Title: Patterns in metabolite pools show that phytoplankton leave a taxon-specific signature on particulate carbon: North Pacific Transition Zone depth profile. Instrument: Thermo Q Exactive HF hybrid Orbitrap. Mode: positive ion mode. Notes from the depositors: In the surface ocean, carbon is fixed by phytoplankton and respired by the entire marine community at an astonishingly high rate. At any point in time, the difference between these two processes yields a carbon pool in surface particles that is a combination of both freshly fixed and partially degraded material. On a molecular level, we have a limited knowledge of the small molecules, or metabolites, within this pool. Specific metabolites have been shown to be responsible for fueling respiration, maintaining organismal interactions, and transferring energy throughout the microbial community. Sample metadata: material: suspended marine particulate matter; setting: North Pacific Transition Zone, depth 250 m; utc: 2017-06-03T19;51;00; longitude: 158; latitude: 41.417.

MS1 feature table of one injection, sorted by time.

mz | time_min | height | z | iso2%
124.041 | 4.70 | 3.5e4 | - | -
89.080 | 4.70 | 2.7e4 | - | -
257.165 | 4.71 | 8.3e4 | - | -
223.896 | 4.71 | 4.7e4 | - | -
104.107 | 4.71 | 4.3e4 | - | -
209.129 | 4.71 | 4.3e4 | - | -
274.057 | 4.71 | 4.1e4 | - | -
172.097 | 4.71 | 3.6e4 | - | -
112.059 | 4.71 | 3.5e4 | - | -
242.158 | 4.71 | 3.3e4 | - | -
238.119 | 4.71 | 3.2e4 | - | -
492.324 | 4.71 | 3.1e4 | - | -
167.101 | 4.73 | 3.5e4 | - | -
354.940 | 4.74 | 1.2e5 | - | -
341.919 | 4.74 | 3.4e4 | - | -
312.909 | 4.76 | 8.6e4 | - | -
339.921 | 4.76 | 5.9e4 | - | -
188.128 | 4.76 | 3.9e4 | - | -
531.802 | 4.77 | 5.2e4 | - | -
176.118 | 4.77 | 4.3e4 | - | -
214.127 | 4.77 | 4.0e4 | - | -
169.109 | 4.77 | 3.9e4 | - | -
400.973 | 4.77 | 3.9e4 | - | -
279.019 | 4.77 | 3.3e4 | - | -
421.233 | 4.77 | 3.2e4 | - | -
283.819 | 4.79 | 6.9e4 | - | -
249.185 | 4.79 | 4.3e4 | - | -
105.954 | 4.80 | 1.4e5 | - | -
411.780 | 4.80 | 1.4e5 | - | -
234.912 | 4.80 | 1.1e5 | - | -
414.989 | 4.80 | 1.0e5 | - | -
310.830 | 4.80 | 7.1e4 | - | -
368.822 | 4.80 | 7.1e4 | - | -
275.937 | 4.80 | 6.5e4 | - | -
308.832 | 4.80 | 5.3e4 | - | -
277.935 | 4.80 | 5.0e4 | - | -
152.949 | 4.80 | 4.7e4 | - | -
398.994 | 4.80 | 4.6e4 | - | -
149.014 | 4.80 | 4.1e4 | - | -
166.109 | 4.80 | 3.4e4 | - | -
121.076 | 4.80 | 3.3e4 | - | -
488.844 | 4.80 | 3.0e4 | - | -
213.094 | 4.82 | 1.5e5 | - | -
167.007 | 4.82 | 1.4e5 | - | -
458.883 | 4.82 | 1.1e5 | - | -
145.979 | 4.82 | 1.1e5 | - | -
253.941 | 4.82 | 4.9e4 | - | -
547.816 | 4.82 | 4.8e4 | - | -
545.817 | 4.82 | 4.5e4 | - | -
211.300 | 4.82 | 3.8e4 | - | -
347.150 | 4.82 | 3.4e4 | - | -
317.041 | 4.82 | 3.4e4 | - | -
149.107 | 4.82 | 3.3e4 | - | -
209.103 | 4.82 | 3.2e4 | - | -
270.279 | 4.82 | 3.0e4 | - | -
187.004 | 4.83 | 8.7e4 | - | -
195.124 | 4.83 | 5.9e4 | - | -
867.340 | 4.83 | 4.7e4 | - | -
226.108 | 4.83 | 4.0e4 | - | -
382.201 | 4.83 | 3.9e4 | - | -
166.117 | 4.83 | 3.6e4 | - | -
314.908 | 4.83 | 3.5e4 | - | -
111.075 | 4.83 | 2.9e4 | - | -
130.065 | 4.83 | 2.7e4 | - | -
456.885 | 4.85 | 1.1e5 | - | -
236.910 | 4.85 | 7.6e4 | - | -
315.043 | 4.85 | 6.9e4 | - | -
196.885 | 4.85 | 6.6e4 | - | -
147.978 | 4.85 | 6.1e4 | - | -
281.821 | 4.85 | 5.5e4 | - | -
417.775 | 4.85 | 5.2e4 | - | -
206.129 | 4.85 | 4.1e4 | - | -
370.821 | 4.85 | 4.0e4 | - | -
262.144 | 4.85 | 4.0e4 | - | -
255.939 | 4.85 | 3.8e4 | - | -
144.077 | 4.85 | 3.8e4 | - | -
194.093 | 4.85 | 3.7e4 | - | -
230.103 | 4.85 | 3.7e4 | - | -
328.842 | 4.86 | 1.3e5 | - | -
222.149 | 4.86 | 5.7e4 | - | -
533.800 | 4.86 | 5.5e4 | - | -
191.129 | 4.86 | 4.7e4 | - | -
89.035 | 4.86 | 2.6e4 | - | -
238.914 | 4.88 | 9.7e4 | - | -
384.221 | 4.88 | 9.3e4 | - | -
373.962 | 4.88 | 5.4e4 | - | -
318.170 | 4.88 | 3.6e4 | - | -
123.067 | 4.88 | 3.1e4 | - | -
198.080 | 4.89 | 7.9e4 | - | -
446.865 | 4.89 | 7.9e4 | - | -
549.814 | 4.89 | 4.5e4 | - | -
227.529 | 4.89 | 3.9e4 | - | -
98.097 | 4.89 | 3.1e4 | - | -
375.961 | 4.89 | 2.9e4 | - | -
128.107 | 4.92 | 4.5e4 | - | -
115.123 | 4.92 | 4.2e4 | - | -
189.002 | 4.92 | 4.1e4 | - | -
274.274 | 4.92 | 4.1e4 | - | -
484.058 | 4.92 | 2.8e4 | - | -
658.251 | 4.94 | 7.7e4 | - | -
326.926 | 4.94 | 4.1e4 | - | -
158.097 | 4.94 | 3.3e4 | - | -
199.144 | 4.94 | 3.0e4 | - | -
208.119 | 4.94 | 2.8e4 | - | -
416.987 | 4.95 | 5.0e4 | - | -
107.050 | 4.95 | 4.5e4 | - | -
230.103 | 4.95 | 3.5e4 | - | -
156.138 | 4.95 | 3.5e4 | - | -
167.101 | 4.95 | 3.4e4 | - | -
147.055 | 4.95 | 3.2e4 | - | -
367.952 | 4.95 | 3.2e4 | - | -
133.076 | 4.97 | 4.5e4 | - | -
161.082 | 4.97 | 3.7e4 | - | -
154.086 | 4.97 | 3.5e4 | - | -
270.279 | 4.97 | 3.4e4 | - | -
64.065 | 4.97 | 3.2e4 | - | -
336.147 | 4.97 | 2.7e4 | - | -
149.060 | 4.98 | 4.6e4 | - | -
112.059 | 4.98 | 3.1e4 | - | -
285.030 | 5.00 | 7.5e4 | - | -
274.057 | 5.00 | 4.0e4 | - | -
264.159 | 5.00 | 3.4e4 | - | -
330.264 | 5.00 | 2.8e4 | - | -
166.050 | 5.00 | 2.6e4 | - | -
336.326 | 5.03 | 5.4e4 | - | -
220.133 | 5.03 | 4.1e4 | - | -
153.139 | 5.03 | 4.1e4 | - | -
211.300 | 5.03 | 3.7e4 | - | -
176.093 | 5.03 | 3.6e4 | - | -
226.180 | 5.03 | 3.5e4 | - | -
210.124 | 5.03 | 3.3e4 | - | -
62.982 | 5.03 | 3.1e4 | - | -
112.062 | 5.03 | 3.0e4 | - | -
353.207 | 5.05 | 9.4e4 | - | -
168.088 | 5.05 | 4.0e4 | - | -
323.175 | 5.05 | 3.9e4 | - | -
467.148 | 5.05 | 3.6e4 | - | -
206.129 | 5.05 | 3.1e4 | - | -
111.075 | 5.05 | 3.0e4 | - | -
336.181 | 5.06 | 1.2e5 | - | -
280.264 | 5.06 | 1.0e5 | - | -
283.165 | 5.06 | 5.2e4 | - | -
400.974 | 5.06 | 4.9e4 | - | -
328.202 | 5.06 | 3.8e4 | - | -
97.065 | 5.06 | 3.7e4 | - | -
212.895 | 5.06 | 3.4e4 | - | -
186.222 | 5.06 | 3.4e4 | - | -
159.113 | 5.06 | 3.2e4 | - | -
216.085 | 5.06 | 2.9e4 | - | -
279.019 | 5.09 | 2.9e4 | - | -
166.975 | 5.09 | 2.8e4 | - | -
150.103 | 5.11 | 1.1e5 | - | -
114.128 | 5.11 | 5.6e4 | - | -
867.340 | 5.11 | 5.0e4 | - | -
136.022 | 5.11 | 4.3e4 | - | -
115.095 | 5.11 | 3.9e4 | - | -
280.121 | 5.11 | 3.9e4 | - | -
340.123 | 5.11 | 3.7e4 | - | -
154.061 | 5.11 | 3.2e4 | - | -
160.087 | 5.11 | 3.0e4 | - | -
162.066 | 5.11 | 2.9e4 | - | -
134.118 | 5.12 | 5.6e4 | - | -
131.163 | 5.12 | 4.1e4 | - | -
240.171 | 5.12 | 3.8e4 | - | -
533.800 | 5.12 | 3.4e4 | - | -
106.053 | 5.12 | 3.0e4 | - | -
255.939 | 5.12 | 2.9e4 | - | -
253.941 | 5.12 | 2.6e4 | - | -
301.176 | 5.14 | 4.7e4 | - | -
177.077 | 5.14 | 4.2e4 | - | -
406.222 | 5.14 | 3.9e4 | - | -
272.150 | 5.14 | 3.6e4 | - | -
399.395 | 5.14 | 3.6e4 | - | -
308.197 | 5.14 | 3.4e4 | - | -
330.264 | 5.14 | 2.9e4 | - | -
64.065 | 5.14 | 2.8e4 | - | -
230.118 | 5.14 | 2.8e4 | - | -
149.107 | 5.14 | 2.7e4 | - | -
185.165 | 5.15 | 4.3e4 | - | -
256.264 | 5.15 | 4.0e4 | - | -
353.353 | 5.15 | 3.9e4 | - | -
280.170 | 5.15 | 3.5e4 | - | -
166.117 | 5.15 | 3.5e4 | - | -
184.108 | 5.15 | 3.2e4 | - | -
140.071 | 5.15 | 2.8e4 | - | -
209.103 | 5.17 | 3.2e4 | - | -
126.055 | 5.18 | 4.6e4 | - | -
161.096 | 5.18 | 4.5e4 | - | -
62.982 | 5.20 | 3.2e4 | - | -
420.332 | 5.23 | 3.4e4 | - | -
340.165 | 5.24 | 3.1e4 | - | -
179.082 | 5.24 | 2.7e4 | - | -
73.077 | 5.27 | 4.8e4 | - | -
230.103 | 5.27 | 3.4e4 | - | -
194.104 | 5.27 | 2.8e4 | - | -
137.082 | 5.29 | 7.4e4 | - | -
91.095 | 5.29 | 4.8e4 | - | -
108.056 | 5.29 | 3.9e4 | - | -
187.097 | 5.29 | 3.5e4 | - | -
240.123 | 5.29 | 3.2e4 | - | -
112.059 | 5.29 | 3.0e4 | - | -
221.095 | 5.30 | 4.4e4 | - | -
164.093 | 5.30 | 4.3e4 | - | -
195.110 | 5.30 | 4.1e4 | - | -
124.041 | 5.30 | 3.8e4 | - | -
397.233 | 5.30 | 3.5e4 | - | -
166.109 | 5.30 | 3.5e4 | - | -
102.055 | 5.30 | 3.3e4 | - | -
310.830 | 5.30 | 3.1e4 | - | -
242.158 | 5.30 | 3.0e4 | - | -
158.097 | 5.30 | 2.6e4 | - | -
177.055 | 5.30 | 2.6e4 | - | -
223.977 | 5.32 | 1.3e5 | - | -
445.274 | 5.32 | 9.7e4 | - | -
199.181 | 5.32 | 7.2e4 | - | -
155.107 | 5.32 | 2.8e4 | - | -
106.066 | 5.32 | 2.7e4 | - | -
487.654 | 5.33 | 5.4e4 | - | -
136.076 | 5.33 | 4.3e4 | - | -
174.103 | 5.33 | 3.8e4 | - | -
212.895 | 5.33 | 3.1e4 | - | -
367.952 | 5.33 | 3.1e4 | - | -
197.122 | 5.35 | 1.1e5 | - | -
319.055 | 5.35 | 1.0e5 | - | -
152.071 | 5.35 | 3.5e4 | - | -
279.019 | 5.35 | 3.1e4 | - | -
492.324 | 5.35 | 2.9e4 | - | -
201.113 | 5.35 | 2.7e4 | - | -
196.116 | 5.36 | 1.1e5 | - | -
202.108 | 5.36 | 5.2e4 | - | -
251.985 | 5.36 | 4.9e4 | - | -
741.230 | 5.36 | 4.5e4 | - | -
262.144 | 5.36 | 4.0e4 | - | -
147.931 | 5.36 | 3.5e4 | - | -
210.124 | 5.36 | 3.2e4 | - | -
121.076 | 5.36 | 2.9e4 | - | -
160.087 | 5.36 | 2.6e4 | - | -
95.086 | 5.38 | 3.7e4 | - | -
107.967 | 5.38 | 3.1e4 | - | -
148.039 | 5.38 | 2.9e4 | - | -
196.885 | 5.39 | 3.6e4 | - | -
249.185 | 5.39 | 3.4e4 | - | -
194.104 | 5.39 | 3.2e4 | - | -
211.108 | 5.39 | 3.2e4 | - | -
336.148 | 5.39 | 3.1e4 | - | -
172.097 | 5.39 | 2.9e4 | - | -
154.053 | 5.41 | 1.4e5 | - | -
530.143 | 5.41 | 1.0e5 | - | -
244.133 | 5.41 | 5.7e4 | - | -
374.229 | 5.41 | 3.5e4 | - | -
132.077 | 5.41 | 3.3e4 | - | -
158.118 | 5.42 | 5.0e4 | - | -
178.986 | 5.42 | 3.7e4 | - | -
120.066 | 5.42 | 3.4e4 | - | -
278.248 | 5.42 | 2.9e4 | - | -
234.135 | 5.42 | 2.8e4 | - | -
138.091 | 5.46 | 4.3e4 | - | -
147.055 | 5.46 | 3.9e4 | - | -
342.218 | 5.46 | 2.9e4 | - | -
277.935 | 5.46 | 2.8e4 | - | -
300.192 | 5.47 | 1.3e5 | - | -
272.150 | 5.47 | 3.2e4 | - | -
84.058 | 5.49 | 9.3e4 | - | -
98.080 | 5.49 | 2.9e4 | - | -
280.121 | 5.50 | 4.1e4 | - | -
180.045 | 5.50 | 3.6e4 | - | -
156.138 | 5.50 | 3.1e4 | - | -
400.973 | 5.50 | 2.6e4 | - | -
506.040 | 5.50 | 2.4e4 | - | -
173.129 | 5.52 | 3.4e4 | - | -
593.199 | 5.53 | 4.9e4 | - | -
326.925 | 5.53 | 3.4e4 | - | -
140.071 | 5.53 | 3.1e4 | - | -
113.060 | 5.53 | 2.7e4 | - | -
399.395 | 5.53 | 2.7e4 | - | -
95.086 | 5.55 | 3.8e4 | - | -
112.060 | 5.55 | 2.7e4 | - | -
169.109 | 5.56 | 3.0e4 | - | -
117.103 | 5.58 | 4.2e4 | - | -
189.002 | 5.58 | 3.2e4 | - | -
107.086 | 5.58 | 3.2e4 | - | -
154.061 | 5.58 | 3.1e4 | - | -
226.108 | 5.59 | 4.1e4 | - | -
148.039 | 5.59 | 4.1e4 | - | -
186.222 | 5.59 | 3.5e4 | - | -
154.086 | 5.59 | 3.3e4 | - | -
209.103 | 5.59 | 3.3e4 | - | -
368.822 | 5.59 | 2.9e4 | - | -
174.022 | 5.62 | 3.4e4 | - | -
166.080 | 5.64 | 3.7e4 | - | -
161.082 | 5.64 | 3.3e4 | - | -
238.119 | 5.64 | 3.3e4 | - | -
183.102 | 5.64 | 3.1e4 | - | -
196.097 | 5.64 | 2.9e4 | - | -
249.135 | 5.64 | 2.7e4 | - | -
270.279 | 5.65 | 3.9e4 | - | -
413.778 | 5.65 | 3.6e4 | - | -
158.097 | 5.65 | 3.5e4 | - | -
100.051 | 5.65 | 3.4e4 | - | -
269.035 | 5.65 | 3.2e4 | - | -
243.149 | 5.67 | 8.9e4 | - | -
155.118 | 5.67 | 4.3e4 | - | -
226.180 | 5.67 | 3.7e4 | - | -
366.210 | 5.67 | 3.3e4 | - | -
227.529 | 5.67 | 3.3e4 | - | -
220.133 | 5.67 | 3.2e4 | - | -
210.087 | 5.68 | 1.2e5 | - | -
91.030 | 5.68 | 5.7e4 | - | -
147.055 | 5.68 | 4.4e4 | - | -
206.129 | 5.68 | 3.6e4 | - | -
330.264 | 5.68 | 3.5e4 | - | -
272.150 | 5.68 | 3.4e4 | - | -
211.300 | 5.68 | 3.3e4 | - | -
111.075 | 5.68 | 3.2e4 | - | -
76.076 | 5.68 | 2.7e4 | - | -
93.045 | 5.70 | 3.8e4 | - | -
328.842 | 5.70 | 3.5e4 | - | -
233.140 | 5.70 | 3.1e4 | - | -
280.121 | 5.70 | 3.0e4 | - | -
240.171 | 5.71 | 4.5e4 | - | -
104.107 | 5.71 | 4.0e4 | - | -
133.076 | 5.71 | 3.6e4 | - | -
189.002 | 5.71 | 3.4e4 | - | -
274.057 | 5.71 | 3.1e4 | - | -
180.096 | 5.73 | 9.3e4 | - | -
446.865 | 5.73 | 4.2e4 | - | -
421.233 | 5.73 | 3.8e4 | - | -
139.988 | 5.73 | 2.7e4 | - | -
300.144 | 5.73 | 2.5e4 | - | -
135.097 | 5.74 | 1.2e5 | - | -
182.109 | 5.74 | 8.8e4 | - | -
488.844 | 5.74 | 3.7e4 | - | -
147.092 | 5.74 | 3.6e4 | - | -
105.034 | 5.74 | 3.1e4 | - | -
284.197 | 5.76 | 4.5e4 | - | -
144.077 | 5.76 | 3.7e4 | - | -
249.185 | 5.76 | 3.5e4 | - | -
166.109 | 5.76 | 3.4e4 | - | -
149.931 | 5.76 | 3.2e4 | - | -
192.139 | 5.76 | 2.7e4 | - | -
137.046 | 5.77 | 1.2e5 | - | -
133.084 | 5.77 | 8.2e4 | - | -
283.283 | 5.77 | 7.9e4 | - | -
340.123 | 5.77 | 4.5e4 | - | -
97.065 | 5.77 | 4.0e4 | - | -
62.982 | 5.80 | 3.3e4 | - | -
194.075 | 5.82 | 3.2e4 | - | -
154.086 | 5.83 | 3.5e4 | - | -
240.123 | 5.83 | 3.3e4 | - | -
484.058 | 5.83 | 3.0e4 | - | -
313.143 | 5.85 | 5.1e4 | - | -
311.020 | 5.85 | 3.5e4 | - | -
95.044 | 5.85 | 3.3e4 | - | -
115.123 | 5.85 | 2.9e4 | - | -
328.202 | 5.86 | 3.9e4 | - | -
112.060 | 5.86 | 3.4e4 | - | -
275.937 | 5.89 | 3.1e4 | - | -
89.035 | 5.89 | 2.5e4 | - | -
189.002 | 5.91 | 4.1e4 | - | -
192.138 | 5.91 | 3.2e4 | - | -
154.061 | 5.91 | 3.1e4 | - | -
147.931 | 5.91 | 3.0e4 | - | -
284.197 | 5.93 | 3.5e4 | - | -
272.150 | 5.93 | 3.2e4 | - | -
98.080 | 5.93 | 2.5e4 | - | -
120.081 | 5.94 | 1.2e5 | - | -
152.118 | 5.94 | 4.6e4 | - | -
150.091 | 5.94 | 3.5e4 | - | -
353.353 | 5.94 | 3.2e4 | - | -
98.097 | 5.94 | 2.7e4 | - | -
209.129 | 5.96 | 3.8e4 | - | -
106.066 | 5.96 | 3.6e4 | - | -
342.218 | 5.96 | 3.5e4 | - | -
413.778 | 5.96 | 3.3e4 | - | -
117.103 | 5.96 | 3.2e4 | - | -
270.279 | 5.96 | 3.2e4 | - | -
172.097 | 5.96 | 2.9e4 | - | -
234.134 | 5.96 | 2.9e4 | - | -
62.982 | 5.97 | 3.4e4 | - | -
169.134 | 5.97 | 3.1e4 | - | -
218.139 | 5.99 | 4.0e4 | - | -
382.200 | 5.99 | 3.6e4 | - | -
152.071 | 5.99 | 3.5e4 | - | -
111.075 | 5.99 | 3.4e4 | - | -
161.082 | 5.99 | 3.1e4 | - | -
201.113 | 5.99 | 2.8e4 | - | -
207.124 | 6.00 | 1.3e5 | - | -
194.075 | 6.00 | 4.2e4 | - | -
225.123 | 6.00 | 4.0e4 | - | -
222.124 | 6.00 | 3.2e4 | - | -
325.849 | 6.00 | 3.2e4 | - | -
249.123 | 6.00 | 3.1e4 | - | -
115.123 | 6.00 | 3.1e4 | - | -
399.395 | 6.00 | 3.1e4 | - | -
210.124 | 6.00 | 2.5e4 | - | -
285.181 | 6.02 | 4.7e4 | - | -
256.264 | 6.02 | 4.1e4 | - | -
121.076 | 6.02 | 2.8e4 | - | -
107.050 | 6.03 | 4.0e4 | - | -
174.113 | 6.03 | 3.9e4 | - | -
